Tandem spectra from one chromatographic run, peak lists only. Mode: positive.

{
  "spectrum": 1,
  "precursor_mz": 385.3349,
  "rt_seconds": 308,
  "Mz": [93.0681, 95.0837, 107.0852, 111.0759, 121.0985, 148.8951, 157.0972, 189.1269, 218.1063, 237.1233, 340.2311, 346.1458, 350.3013, 351.3013, 353.2341, 367.2263, 367.3216, 368.3323],
  "i": [55, 53, 68, 52, 50, 55, 52, 49, 56, 75, 48, 55, 999, 132, 58, 78, 224, 49]
}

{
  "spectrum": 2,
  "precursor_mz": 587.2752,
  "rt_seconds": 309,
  "Mz": [138.0976, 254.1544, 268.1697, 285.9672, 299.1328, 300.1359, 301.1443, 353.2386, 417.2268, 429.2498, 463.2426, 478.9532, 515.2414, 526.2691, 527.2517, 546.3433, 559.2521, 587.2745],
  "i": [98, 68, 68, 70, 439, 128, 101, 67, 66, 85, 79, 68, 87, 124, 74, 68, 77, 999]
}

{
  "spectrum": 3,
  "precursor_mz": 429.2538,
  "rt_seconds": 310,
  "Mz": [103.0533, 146.1040, 148.1191, 172.0863, 187.1380, 199.1406, 201.0547, 243.1729, 249.0700, 255.2077, 269.1879, 281.1322, 283.2393, 286.0271, 288.1947, 338.0872, 355.2564, 429.2550],
  "i": [77, 119, 102, 81, 75, 74, 83, 109, 124, 72, 79, 94, 83, 108, 78, 70, 285, 999]
}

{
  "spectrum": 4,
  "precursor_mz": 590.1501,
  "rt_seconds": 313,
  "Mz": [472.1258, 529.1431, 531.1382, 532.1411, 533.1442, 588.1555, 590.1500],
  "i": [46, 37, 543, 184, 38, 66, 999]
}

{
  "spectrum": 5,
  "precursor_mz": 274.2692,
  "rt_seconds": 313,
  "Mz": [88.0731, 91.0560, 93.0642, 95.0876, 106.0887, 122.0394, 135.9665, 147.0773, 149.0696, 157.0965, 166.0747, 173.1281, 207.0630, 230.2598, 252.0585, 256.1331, 256.2570, 274.2693],
  "i": [211, 68, 58, 70, 128, 58, 48, 47, 55, 47, 54, 48, 66, 61, 52, 54, 153, 999]
}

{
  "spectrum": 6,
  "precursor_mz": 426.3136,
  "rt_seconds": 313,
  "Mz": [119.0837, 147.1130, 159.1133, 161.1327, 173.1286, 187.1468, 199.1400, 207.1346, 211.1443, 213.1597, 221.1566, 239.1700, 245.1538, 261.1786, 319.2340, 355.2560, 356.2604, 373.2654],
  "i": [83, 73, 56, 45, 48, 54, 37, 44, 53, 79, 38, 47, 114, 41, 37, 999, 228, 49]
}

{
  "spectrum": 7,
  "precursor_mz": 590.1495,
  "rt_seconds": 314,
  "Mz": [472.1234, 529.1406, 531.1364, 532.1401, 533.1412, 588.1535, 590.1483],
  "i": [44, 38, 572, 195, 37, 49, 999]
}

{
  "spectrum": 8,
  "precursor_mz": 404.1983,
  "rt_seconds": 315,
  "Mz": [93.0686, 103.0556, 105.0681, 106.0716, 111.0436, 121.0630, 122.0665, 129.0522, 147.0630],
  "i": [162, 34, 999, 76, 76, 754, 52, 99, 48]
}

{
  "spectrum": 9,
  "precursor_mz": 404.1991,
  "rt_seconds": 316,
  "Mz": [91.0532, 93.0698, 103.0521, 105.0683, 106.0712, 111.0434, 121.0631, 122.0653, 129.0530, 131.0844, 325.2466, 353.2421],
  "i": [56, 183, 46, 999, 40, 70, 731, 60, 80, 50, 38, 35]
}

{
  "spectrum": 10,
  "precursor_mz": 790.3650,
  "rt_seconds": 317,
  "Mz": [105.0684, 106.0725, 119.0454, 121.0627, 122.0652, 129.0518, 147.0616, 267.1177, 268.1204, 281.0957, 369.1632, 387.1722, 388.1757, 389.1771, 409.1536, 410.1690],
  "i": [999, 116, 33, 506, 65, 154, 260, 478, 57, 69, 36, 972, 235, 36, 398, 40]
}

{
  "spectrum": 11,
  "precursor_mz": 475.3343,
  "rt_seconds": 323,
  "Mz": [107.0840, 119.0835, 133.0990, 135.1148, 145.0997, 147.1142, 159.1134, 161.1291, 171.1130, 173.1315, 175.1436, 185.1295, 187.1442, 189.1595, 199.1428, 203.1767, 217.1526, 472.2980],
  "i": [537, 373, 467, 362, 554, 432, 428, 663, 437, 597, 772, 571, 999, 539, 404, 413, 385, 465]
}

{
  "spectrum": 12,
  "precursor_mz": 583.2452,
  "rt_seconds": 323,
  "Mz": [251.1152, 280.1396, 297.1230, 304.1147, 319.1203, 343.1219, 402.1774, 403.1868, 416.1840, 449.2510, 478.1740, 510.2141, 553.1998, 555.2668, 566.2245, 568.2266, 569.2364, 583.2469],
  "i": [92, 214, 80, 197, 99, 165, 284, 142, 82, 92, 77, 85, 83, 87, 124, 236, 89, 999]
}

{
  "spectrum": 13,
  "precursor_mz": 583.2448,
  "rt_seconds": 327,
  "Mz": [237.0940, 251.1132, 252.1168, 283.1044, 343.1219, 344.1248, 495.1945, 496.1953, 509.2075, 523.2161, 553.2025, 555.2165, 565.2349, 566.2333, 567.2096, 568.2279, 569.2261, 583.2457],
  "i": [52, 246, 102, 71, 802, 120, 211, 76, 80, 42, 63, 49, 65, 64, 45, 226, 64, 999]
}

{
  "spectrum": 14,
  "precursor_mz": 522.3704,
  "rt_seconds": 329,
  "Mz": [132.0986, 150.0556, 159.1151, 199.1441, 209.1258, 214.1387, 225.1597, 227.1394, 227.1730, 237.1592, 243.1706, 295.2345, 319.2408, 337.2473, 338.2507, 409.1563, 468.3393, 469.3460],
  "i": [395, 169, 274, 211, 217, 247, 272, 297, 299, 228, 172, 181, 394, 999, 253, 179, 518, 314]
}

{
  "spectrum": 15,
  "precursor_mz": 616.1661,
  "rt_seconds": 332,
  "Mz": [498.1413, 555.1606, 557.1533, 558.1567, 559.1602, 614.1708, 616.1659],
  "i": [29, 29, 445, 150, 29, 62, 999]
}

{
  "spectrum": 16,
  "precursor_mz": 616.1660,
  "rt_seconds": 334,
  "Mz": [498.1416, 555.1586, 557.1541, 558.1572, 559.1598, 614.1705, 616.1659],
  "i": [35, 32, 484, 168, 31, 56, 999]
}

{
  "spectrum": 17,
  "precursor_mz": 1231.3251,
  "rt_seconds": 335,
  "Mz": [204.0863, 498.1418, 499.1454, 560.1439, 571.1702, 572.1738, 597.1483, 613.1568, 615.1587, 616.1615, 617.1663, 618.1851, 1229.3163, 1231.3280],
  "i": [63, 76, 47, 54, 189, 81, 38, 49, 999, 473, 170, 37, 80, 620]
}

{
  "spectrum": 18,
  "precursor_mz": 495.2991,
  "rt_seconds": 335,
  "Mz": [95.0848, 97.0633, 124.0864, 137.0438, 164.1448, 166.0708, 175.1469, 189.1316, 236.2133, 247.1577, 262.1338, 305.1997, 341.0151, 358.2723, 431.2545, 459.3398, 468.2877, 495.2975],
  "i": [22, 24, 24, 23, 30, 26, 25, 23, 30, 24, 31, 25, 22, 23, 26, 28, 34, 999]
}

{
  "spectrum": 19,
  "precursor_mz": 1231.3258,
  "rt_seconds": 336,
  "Mz": [138.0551, 168.0632, 204.0853, 235.1161, 245.1269, 424.1750, 532.2404, 571.1682, 572.1623, 613.1614, 615.1586, 616.1596, 617.1544, 758.2705, 882.6712, 1190.6296, 1229.3191, 1231.3203],
  "i": [80, 74, 121, 68, 46, 58, 47, 165, 67, 80, 999, 559, 75, 43, 47, 43, 50, 480]
}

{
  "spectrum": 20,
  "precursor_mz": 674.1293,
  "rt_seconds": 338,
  "Mz": [157.1346, 230.1044, 347.7263, 413.2597, 465.2512, 521.1363, 557.1510, 557.2899, 594.1539, 603.2756, 614.1682, 616.1618, 617.1693, 618.1788, 634.1556, 638.1489, 656.1540, 657.1592],
  "i": [60, 73, 73, 150, 62, 151, 109, 69, 185, 63, 99, 999, 456, 94, 71, 88, 125, 82]
}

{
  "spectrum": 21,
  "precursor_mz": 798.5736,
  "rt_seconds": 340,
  "Mz": [355.2526, 373.2684, 374.2724, 391.2741, 392.2792, 409.1569, 410.1583, 413.2574],
  "i": [49, 79, 32, 61, 49, 999, 220, 119]
}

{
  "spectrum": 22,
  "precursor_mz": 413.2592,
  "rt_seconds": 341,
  "Mz": [85.1050, 147.1149, 149.1350, 161.1303, 189.1601, 199.1443, 201.1605, 216.9039, 275.2631, 313.1990, 319.7732, 377.1634, 378.3283, 379.3362, 395.3621, 397.3024, 411.2493, 413.2579],
  "i": [51, 80, 104, 60, 61, 57, 59, 48, 52, 58, 54, 52, 224, 50, 126, 70, 138, 999]
}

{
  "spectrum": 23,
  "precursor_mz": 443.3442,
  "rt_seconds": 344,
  "Mz": [107.0849, 119.0836, 133.0992, 147.1140, 161.1299, 173.1290, 175.1434, 187.1456, 189.1605, 199.1448, 201.1603, 203.1763, 217.1538, 407.3225, 415.1938, 416.1981, 417.2009, 425.3365],
  "i": [46, 37, 37, 35, 51, 34, 47, 45, 44, 78, 52, 49, 47, 109, 999, 322, 40, 36]
}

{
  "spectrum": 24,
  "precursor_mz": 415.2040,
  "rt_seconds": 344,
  "Mz": [79.0571, 105.0699, 107.0825, 110.0680, 114.8831, 119.0836, 133.0654, 134.0732, 135.0764, 139.1374, 173.1299, 232.0874, 294.2886, 316.1257, 319.3179, 341.2316, 381.1728, 413.2554],
  "i": [63, 111, 81, 102, 76, 999, 90, 62, 179, 56, 103, 60, 59, 63, 67, 62, 62, 219]
}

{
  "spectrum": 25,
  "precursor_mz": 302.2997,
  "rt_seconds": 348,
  "Mz": [86.0585, 102.0871, 106.0847, 107.0456, 107.0710, 114.0913, 123.0417, 131.0845, 134.9911, 164.0470, 191.0135, 195.0884, 219.0521, 237.1437, 240.2544, 258.2740, 284.2909, 302.3003],
  "i": [64, 46, 77, 50, 46, 50, 43, 105, 64, 57, 46, 62, 48, 53, 52, 65, 104, 999]
}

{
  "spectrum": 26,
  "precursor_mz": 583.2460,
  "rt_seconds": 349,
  "Mz": [273.1188, 297.1124, 326.1463, 415.1790, 498.1110, 508.1935, 509.2070, 510.2134, 523.2275, 524.2241, 537.2485, 548.2145, 553.1976, 565.2319, 566.2305, 568.2230, 569.2214, 583.2433],
  "i": [155, 202, 73, 107, 78, 74, 347, 166, 316, 103, 78, 74, 344, 467, 136, 438, 79, 999]
}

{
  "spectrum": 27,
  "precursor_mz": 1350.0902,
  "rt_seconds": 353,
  "Mz": [155.0806, 254.1462, 279.1667, 312.1516, 358.1399, 409.2074, 466.2206, 467.2209, 487.1715, 579.3013, 624.2928, 641.3206, 642.3160, 825.3954, 836.3577, 853.3918, 854.4037, 1350.1008],
  "i": [184, 760, 230, 253, 159, 211, 999, 230, 152, 165, 198, 225, 210, 157, 150, 749, 205, 157]
}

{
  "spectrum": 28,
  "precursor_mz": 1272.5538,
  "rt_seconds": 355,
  "Mz": [213.0852, 279.1682, 312.1483, 313.1526, 358.1358, 388.1775, 443.1566, 477.2184, 487.2407, 671.3280, 699.3246, 700.3198, 738.3398, 813.3268, 884.3538, 1107.4633, 1264.0436, 1272.5615],
  "i": [181, 108, 999, 142, 177, 230, 142, 105, 136, 119, 646, 240, 160, 179, 109, 98, 98, 154]
}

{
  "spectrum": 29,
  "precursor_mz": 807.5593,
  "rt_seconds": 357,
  "Mz": [357.2721, 413.2587, 414.2614, 415.2737, 416.2776, 417.2811, 433.2842, 434.2872],
  "i": [74, 141, 38, 999, 251, 35, 246, 66]
}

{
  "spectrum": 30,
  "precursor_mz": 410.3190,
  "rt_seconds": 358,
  "Mz": [133.1001, 135.1143, 147.1145, 161.1285, 175.1440, 195.1343, 201.1607, 215.1751, 221.1498, 243.2056, 247.1651, 261.1809, 275.1946, 337.2459, 339.2629, 355.2562, 357.2718, 358.2740],
  "i": [105, 151, 160, 138, 142, 112, 122, 198, 115, 88, 160, 137, 106, 181, 105, 214, 999, 206]
}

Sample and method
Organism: Mus musculus
Instrument: impact
Run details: health: healthy; method: C18 RP-UHPLC, Bruker Maxis Impact, positive ESI; extract: methanol-water (1:1); material: caecum tissue
Title: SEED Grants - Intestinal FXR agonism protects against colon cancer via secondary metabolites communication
